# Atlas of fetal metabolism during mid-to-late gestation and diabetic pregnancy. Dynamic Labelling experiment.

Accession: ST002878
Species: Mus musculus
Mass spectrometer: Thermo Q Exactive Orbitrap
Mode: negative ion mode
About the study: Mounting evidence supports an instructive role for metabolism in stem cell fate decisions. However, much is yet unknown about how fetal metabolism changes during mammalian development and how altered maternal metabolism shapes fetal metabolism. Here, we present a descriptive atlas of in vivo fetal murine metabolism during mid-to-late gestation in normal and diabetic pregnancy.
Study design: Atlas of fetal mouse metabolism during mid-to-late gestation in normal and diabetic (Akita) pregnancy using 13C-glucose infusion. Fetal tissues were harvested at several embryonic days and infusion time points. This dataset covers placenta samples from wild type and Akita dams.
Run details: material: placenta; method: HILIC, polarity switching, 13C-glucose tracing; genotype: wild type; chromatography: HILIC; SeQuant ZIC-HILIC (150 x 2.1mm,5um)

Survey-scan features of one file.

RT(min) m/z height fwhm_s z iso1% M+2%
17.47 90.0083 7.6e3 23 - - -
17.52 296.8741 2.1e4 480 - - -
17.52 652.7588 1.0e4 43 - - -
17.52 260.1284 8.3e3 63 - - -
17.52 186.9321 7.7e3 23 - - -
17.58 166.0604 3.6e4 30 - - -
17.58 526.8463 9.0e3 56 - - -
17.58 212.0925 8.8e3 106 - - -
17.58 153.0907 8.7e3 56 - - -
17.58 297.0461 8.4e3 85 - - -
17.63 315.8843 3.0e4 454 - - -
17.63 184.9367 2.1e4 510 - - -
17.69 156.1016 7.0e3 40 - - -
17.74 248.0790 8.0e3 26 - - -
17.80 436.8386 1.1e4 26 - - -
17.80 234.9323 9.4e3 43 - - -
17.80 416.8322 8.2e3 20 - - -
17.80 223.1330 8.1e3 56 - - -
17.80 235.1806 7.8e3 40 - - -
17.80 297.2426 7.5e3 53 - - -
17.85 376.8591 8.7e4 527 - - -
17.85 116.0784 7.7e3 23 - - -
17.91 358.8472 1.1e4 20 - - -
17.96 337.8662 1.8e4 493 - - -
17.96 116.9316 1.0e4 245 - - -
17.96 305.2146 8.4e3 33 - - -
17.96 295.9101 7.8e3 16 - - -
17.96 117.0444 7.8e3 23 - - -
17.96 198.9353 7.4e3 29 - - -
18.02 397.8369 1.2e4 33 - - -
18.02 116.0703 8.8e3 56 - - -
18.07 117.0655 8.7e3 69 - - -
18.13 253.0853 9.1e3 128 - - -
18.13 221.1172 8.3e3 46 - - -
18.13 274.9365 7.3e3 26 - - -
18.18 80.0104 9.0e3 59 - - -
18.23 156.9548 1.2e4 75 - - -
18.23 226.0721 8.3e3 23 - - -
18.29 336.8668 9.4e4 504 - - -
18.29 94.9884 1.2e4 20 - - -
18.40 153.0655 3.6e4 39 - - -
18.40 338.8635 1.0e4 72 - - -
18.45 415.8434 8.0e3 26 - - -
18.51 274.9176 1.0e4 99 - - -
18.51 118.9407 8.4e3 20 - - -
18.51 181.0606 8.2e3 33 - - -
18.56 398.8390 1.2e4 208 - - -
18.62 547.9532 1.9e4 457 - - -
18.62 178.0530 7.3e3 29 - - -
18.72 442.8301 9.6e3 42 - - -
18.78 204.0878 8.5e3 23 - - -
18.83 232.0830 9.5e3 33 - - -
18.83 159.8925 9.0e3 36 - - -
18.83 295.9103 8.7e3 16 - - -
18.83 156.1016 8.0e3 23 - - -
18.89 294.9107 8.2e4 500 - - -
18.89 226.1075 8.3e3 49 - - -
18.94 276.9002 5.2e4 510 - - -
18.94 134.8932 3.1e4 85 - - -
18.94 156.9552 1.1e4 52 - - -
18.94 136.8902 9.9e3 56 - - -
18.94 117.0655 9.8e3 59 - - -
18.94 128.0703 8.8e3 69 - - -
18.94 305.2147 8.2e3 39 - - -
19.00 310.8847 1.2e4 276 - - -
19.00 224.0820 1.0e4 59 - - -
19.00 242.8719 9.5e3 59 - - -
19.00 207.0875 9.4e3 33 - - -
19.05 166.0457 2.0e4 244 - - -
19.11 358.8470 1.2e4 105 - - -
19.11 248.0788 9.3e3 29 - - -
19.22 210.0783 9.9e3 118 - - -
19.27 194.9511 1.4e5 487 - - -
19.27 492.8332 2.4e4 361 - - -
19.27 312.9028 1.6e4 435 - - -
19.27 186.9321 9.4e3 52 - - -
19.27 130.0859 9.0e3 39 - - -
19.27 386.1808 8.6e3 29 - - -
19.38 118.0076 1.4e5 497 - - -
19.38 370.8508 1.3e4 372 - - -
19.38 115.0287 1.0e4 62 - - -
19.38 153.0907 8.9e3 26 - - -
19.38 155.0812 8.2e3 43 - - -
19.43 236.8696 8.7e3 13 - - -
19.49 514.8149 1.3e4 177 - - -
19.54 220.9477 8.4e3 29 - - -
19.65 332.9074 2.2e4 347 - - -
19.71 276.9253 1.8e4 341 - - -
19.76 332.8956 2.7e4 457 - - -
19.76 255.9178 2.6e4 480 - - -
19.76 392.8746 2.2e4 318 - - -
19.76 256.9150 1.9e4 467 - - -
19.76 131.0699 1.2e4 553 - - -
19.76 146.9861 1.1e4 26 - - -
19.82 334.8843 1.5e4 438 - - -
19.82 386.1809 8.8e3 23 - - -
19.87 392.8620 3.8e4 461 - - -
19.87 370.8922 2.8e4 315 - - -
19.87 410.8847 2.1e4 331 - - -
19.87 470.8515 1.5e4 308 - - -
19.87 192.0219 1.2e4 75 - - -
19.87 155.0812 1.2e4 20 - - -
19.87 96.9913 1.1e4 102 - - -
19.87 149.0594 1.1e4 419 - - -
19.87 174.0771 8.9e3 16 - - -
19.93 233.9357 1.1e4 299 - - -
19.93 236.8695 1.1e4 29 - - -
19.98 176.9404 8.0e4 473 - - -
19.98 254.9300 4.1e4 354 - - -
19.98 488.8618 2.6e4 331 - - -
19.98 174.9658 1.0e4 177 - - -
19.98 244.0830 9.3e3 33 - - -
19.98 242.1032 9.2e3 69 - - -
20.03 448.8696 3.0e4 180 - - -
20.03 414.8564 1.9e4 304 - - -
20.03 354.9024 1.5e4 344 - - -
20.03 166.0472 1.3e4 36 - - -
20.03 239.8704 1.0e4 33 - - -
20.03 212.9742 1.0e4 20 - - -
20.09 388.8906 1.6e4 226 - - -
20.09 330.8586 1.5e4 315 - - -
20.09 276.9431 1.0e4 26 - - -
20.09 116.9315 8.2e3 56 - - -
20.14 136.9475 2.5e4 470 - - -
20.14 352.8406 1.3e4 402 - - -
20.14 119.0600 1.0e4 164 - - -
20.14 221.0670 9.6e3 36 - - -
20.14 210.9251 9.5e3 39 - - -
20.20 406.9010 1.6e5 285 1 20 12
20.20 352.8820 2.6e4 209 - - -
20.20 270.8927 1.9e4 378 - - -
20.20 156.9475 1.4e4 425 - - -
20.20 125.0957 1.1e4 679 - - -
20.20 84.0189 1.1e4 45 - - -
20.25 292.9155 5.2e4 324 - - -
20.25 252.9437 2.6e4 351 - - -
20.25 173.9685 1.7e4 397 - - -
20.25 198.9655 1.2e4 180 - - -
20.25 412.8612 1.2e4 388 - - -
20.25 209.0669 1.0e4 20 - - -
20.25 169.0605 9.7e3 72 - - -
20.25 396.0245 8.9e3 78 - - -
20.30 430.8587 1.7e4 196 - - -
20.30 156.9553 1.5e4 196 - - -
20.30 143.9142 1.4e4 382 - - -
20.30 71.0124 1.0e4 19 - - -
20.36 251.9463 3.5e4 377 - - -
20.36 230.0672 1.0e4 29 - - -
20.41 232.9361 1.0e5 424 - - -
20.41 232.9484 4.3e4 321 - - -
20.41 310.9135 3.0e4 420 - - -
20.41 525.9708 1.4e4 196 - - -
20.41 630.7765 1.4e4 312 - - -
20.41 444.0235 8.7e3 59 - - -
20.47 566.8388 2.3e4 341 - - -
20.47 76.9810 1.9e4 364 - - -
20.47 214.9378 1.4e4 328 - - -
20.47 274.9176 1.2e4 167 - - -
20.47 94.9824 1.2e4 30 - - -
20.47 292.8742 9.5e3 39 - - -
20.52 162.9562 4.4e4 177 - - -
20.52 447.9947 2.8e4 387 - - -
20.52 214.9255 1.8e4 348 - - -
20.52 507.9610 1.6e4 431 - - -
20.52 161.0819 1.3e4 111 - - -
20.52 234.9325 9.6e3 45 - - -
20.58 316.8816 2.0e4 454 - - -
20.58 137.0230 1.3e4 308 - - -
20.63 552.7992 1.5e4 354 - - -
20.85 154.9708 1.1e5 331 - - -
20.91 194.9635 3.6e4 361 - - -
20.91 96.9959 2.2e4 407 - - -
20.91 526.8463 1.2e4 101 - - -
20.91 155.9455 9.9e3 46 - - -
20.91 277.9238 8.9e3 17 - - -
20.91 125.0706 8.0e3 26 - - -
20.96 155.9580 2.5e4 433 - - -
20.96 227.0917 1.0e4 30 - - -
21.12 176.0817 1.1e4 108 - - -
21.12 123.0438 1.0e4 138 - - -
21.12 156.9071 1.0e4 40 - - -
21.18 134.8932 1.6e4 95 - - -
21.18 94.9884 1.2e4 219 - - -
21.23 221.0669 1.1e4 36 - - -
21.23 226.1076 1.1e4 36 - - -
21.29 377.1409 1.7e4 391 - - -
21.29 226.0722 1.0e4 46 - - -
21.35 366.0463 1.3e4 348 - - -
21.35 253.0853 1.1e4 161 - - -
21.35 205.1587 9.6e3 157 - - -
21.40 298.9126 1.1e4 23 - - -
21.40 370.8510 9.8e3 30 - - -
21.45 294.9227 2.1e4 344 - - -
21.45 514.8148 1.1e4 79 - - -
21.51 174.9658 1.1e4 105 - - -
21.57 224.0819 1.0e4 26 - - -
21.57 196.0715 1.0e4 30 - - -
21.57 157.0604 9.4e3 26 - - -
21.62 220.0829 9.7e3 23 - - -
21.62 121.0645 9.6e3 69 - - -
21.67 288.0695 3.0e4 354 - - -
21.67 314.8973 1.3e4 282 - - -
21.78 388.0286 1.7e4 357 - - -
21.78 469.9761 1.7e4 454 - - -
21.78 94.9947 1.1e4 26 - - -
21.84 354.8897 1.2e4 341 - - -
21.89 269.2115 1.1e4 42 - - -
22.00 111.9360 1.3e4 441 - - -
22.00 183.1013 1.1e4 160 - - -
22.05 94.0076 2.1e4 317 - - -
22.05 355.0967 1.6e4 487 - - -
22.05 240.0878 1.0e4 39 - - -
22.05 210.1124 9.2e3 46 - - -
22.05 139.0611 8.9e3 23 - - -
22.11 149.0594 1.0e4 39 - - -
22.11 274.9177 1.0e4 23 - - -
22.11 144.0189 9.9e3 55 - - -
22.16 166.0472 1.8e4 36 - - -
22.22 262.1441 1.3e4 265 - - -
22.27 94.9948 1.1e4 23 - - -
22.33 156.1015 1.2e4 128 - - -
22.38 114.9567 1.1e4 33 - - -
22.38 229.0714 1.1e4 125 - - -
22.44 216.9334 2.3e4 503 - - -
22.44 234.9561 1.8e4 361 - - -
22.44 131.0700 1.1e4 111 - - -
22.44 151.0135 1.0e4 33 - - -
22.49 136.0390 1.9e4 219 - - -
22.49 96.9913 9.0e3 26 - - -
22.54 234.9438 6.3e4 474 - - -
22.54 342.8714 2.7e4 163 - - -
22.54 114.9502 1.6e4 242 - - -
22.54 158.0457 1.4e4 33 - - -
22.54 139.0750 1.1e4 72 - - -
22.60 416.8522 2.8e4 91 - - -
22.60 436.8389 1.2e4 59 - - -
22.65 316.8922 4.7e4 503 - - -
22.65 382.8641 4.6e4 29 - - -
22.65 300.9156 3.6e4 29 - - -
22.65 343.8695 1.9e4 16 - - -
22.65 157.0605 1.1e4 39 - - -
22.70 100.0026 5.4e4 134 - - -
22.70 482.8230 3.8e4 23 - - -
22.70 240.9488 3.7e4 36 - - -
22.70 448.8353 2.4e4 23 - - -
22.70 340.9079 2.0e4 26 - - -
22.70 142.0859 1.1e4 39 - - -
22.70 88.0026 1.1e4 29 - - -
22.70 274.9367 1.1e4 23 - - -
22.76 266.9283 6.3e4 42 - - -
22.76 306.9206 4.5e4 53 - - -
22.76 120.9950 4.3e4 188 - - -
22.76 355.8772 2.6e4 36 - - -
22.76 488.8270 2.5e4 33 - - -
22.76 406.8797 2.4e4 19 - - -
22.76 280.9415 1.8e4 19 - - -
22.76 366.8871 1.6e4 13 - - -
22.76 322.8910 1.2e4 13 - - -
22.76 208.0716 1.1e4 19 - - -
22.81 372.8919 5.0e4 29 - - -
22.81 438.8635 1.9e4 19 - - -
22.87 113.0342 1.7e5 128 - - -
22.87 119.0236 1.6e5 128 - - -
22.87 123.0185 1.3e5 101 - - -
22.87 99.0186 1.3e5 134 - - -
22.87 150.0295 1.2e5 128 - - -
22.87 175.0612 1.2e5 186 - - -
22.87 114.0182 1.1e5 151 - - -
22.87 110.0233 1.0e5 128 - - -
22.87 127.0498 9.1e4 154 - - -
22.87 140.0451 8.5e4 147 - - -
22.87 120.0189 7.4e4 131 - - -
22.87 112.0390 7.0e4 186 - - -
22.87 141.0291 6.5e4 124 - - -
22.87 179.0561 5.9e4 180 - - -
22.87 149.0342 5.9e4 128 - - -
22.87 135.0186 5.7e4 124 - - -
22.87 85.0029 5.7e4 65 - - -
22.87 126.0294 5.1e4 138 - - -
22.87 94.0284 4.9e4 131 - - -
22.87 154.0608 4.9e4 138 - - -
22.87 135.0298 4.6e4 121 - - -
22.87 203.0562 4.5e4 121 - - -
22.87 205.0719 4.4e4 157 - - -
22.87 182.0558 3.9e4 138 - - -
22.87 132.0189 3.7e4 108 - - -
22.87 84.0077 3.5e4 118 - - -
22.87 478.8561 3.4e4 13 - - -
22.87 124.0389 3.3e4 151 - - -
22.87 384.8744 3.1e4 36 - - -
22.87 177.0404 3.1e4 128 - - -
22.87 126.0182 3.0e4 115 - - -
22.87 158.0345 3.0e4 124 - - -
22.87 167.0448 2.7e4 111 - - -
22.87 194.0559 2.2e4 98 - - -
22.87 351.8887 2.2e4 30 - - -
22.87 228.0879 2.1e4 206 - - -
22.87 412.8846 2.0e4 13 - - -
22.87 156.0401 1.8e4 134 - - -
22.87 76.0026 1.8e4 91 - - -
22.92 92.0240 1.7e5 131 - - -
22.92 95.0236 1.7e5 141 - - -
22.92 163.0611 1.6e5 193 - - -
22.92 130.0396 1.6e5 193 - - -
22.92 110.0346 1.6e5 157 - - -
22.92 120.0553 1.6e5 226 - - -
22.92 150.0658 1.5e5 199 - - -
22.92 80.9638 1.5e5 216 - - -
22.92 546.8227 1.4e5 16 - - -
22.92 96.0077 1.4e5 104 - - -
22.92 145.0507 1.4e5 222 - - -
22.92 152.0451 1.4e5 128 - - -
22.92 164.0451 1.3e5 128 - - -
22.92 930.6868 1.3e5 16 - - -
22.92 123.0549 1.3e5 190 - - -
22.92 118.0396 1.3e5 209 - - -
22.92 124.0502 1.3e5 160 - - -
22.92 97.0393 1.3e5 131 - - -
22.92 718.7586 1.2e5 16 - - -
22.92 139.0499 1.2e5 128 - - -
22.92 131.0350 1.1e5 199 - - -
22.92 166.0604 1.1e5 190 - - -
22.92 138.0294 1.0e5 128 - - -
22.92 146.0345 1.0e5 147 - - -
22.92 149.0454 9.9e4 144 - - -
22.92 162.0659 9.8e4 209 - - -
22.92 75.0074 9.7e4 183 - - -
22.92 121.0505 9.7e4 301 - - -
22.92 133.0393 9.6e4 157 - - -
22.92 160.0502 9.5e4 157 - - -
22.92 133.0505 9.3e4 203 - - -
22.92 72.0077 9.1e4 69 - - -
22.92 187.0612 8.6e4 180 - - -
22.92 100.0025 8.1e4 13 - - -
22.92 161.0455 7.8e4 128 - - -
22.92 173.0455 7.7e4 176 - - -
22.92 189.0769 7.6e4 209 - - -
22.92 81.0444 7.6e4 200 - - -
22.92 178.0609 7.6e4 128 - - -
22.92 191.0562 7.5e4 98 - - -
22.92 135.0549 7.2e4 157 - - -
22.92 116.0240 7.1e4 144 - - -
22.92 151.0499 6.8e4 141 - - -
22.92 111.0550 6.5e4 164 - - -
22.92 159.0663 6.2e4 216 - - -
22.92 147.0663 6.2e4 216 - - -
22.92 138.0658 6.0e4 190 - - -
22.92 176.0452 6.0e4 138 - - -
22.92 193.0719 5.8e4 105 - - -
22.92 82.0397 5.7e4 147 - - -
22.92 100.0390 5.5e4 81 - - -
22.92 202.0722 5.4e4 190 - - -
22.92 155.0448 5.4e4 98 - - -
22.92 153.0291 5.1e4 92 - - -
22.92 93.0080 5.0e4 128 - - -
22.92 144.0553 4.9e4 151 - - -
22.92 76.9866 4.9e4 59 - - -
22.92 177.0769 4.9e4 213 - - -
22.92 115.0499 4.7e4 128 - - -
22.92 201.0768 4.5e4 203 - - -
22.92 277.1834 4.5e4 13 - - -
22.92 174.0660 4.4e4 121 - - -
22.92 162.0295 4.3e4 131 - - -
22.92 108.0553 4.2e4 164 - - -
22.92 214.0725 4.1e4 134 - - -
22.92 146.0710 4.0e4 223 - - -
22.92 127.0134 3.5e4 105 - - -
22.92 141.0655 3.4e4 144 - - -
22.92 216.0879 3.4e4 95 - - -
22.92 112.0026 3.4e4 72 - - -
22.92 101.0342 3.3e4 78 - - -
22.92 190.0722 3.2e4 206 - - -
22.92 147.0299 3.2e4 92 - - -
22.92 190.0609 3.1e4 131 - - -
22.92 137.0453 3.0e4 157 - - -
22.92 151.0610 2.9e4 108 - - -
22.92 180.0765 2.9e4 154 - - -
22.92 90.0084 2.9e4 85 - - -
22.92 172.0615 2.8e4 226 - - -
22.92 87.0550 2.5e4 134 - - -
22.92 159.0299 2.5e4 183 - - -
22.92 136.9900 2.5e4 395 - - -
22.92 140.0339 2.4e4 68 - - -
22.92 154.0496 2.4e4 167 - - -
22.92 142.0396 2.4e4 72 - - -
22.92 184.0609 2.4e4 85 - - -
22.92 127.0386 2.3e4 183 - - -
22.92 84.0189 2.3e4 98 - - -
22.92 215.0558 2.2e4 213 - - -
22.92 801.8377 2.2e4 157 - - -
22.92 156.0553 2.0e4 219 - - -
22.92 434.8536 2.0e4 33 - - -
22.92 207.0508 2.0e4 124 - - -
22.92 165.0768 1.9e4 206 - - -
22.92 115.0287 1.8e4 157 - - -
22.92 212.0923 1.8e4 308 - - -
22.92 155.0811 1.8e4 170 - - -
22.92 141.0543 1.7e4 441 - - -
22.92 207.1127 1.6e4 118 - - -
22.92 474.8462 1.6e4 43 - - -
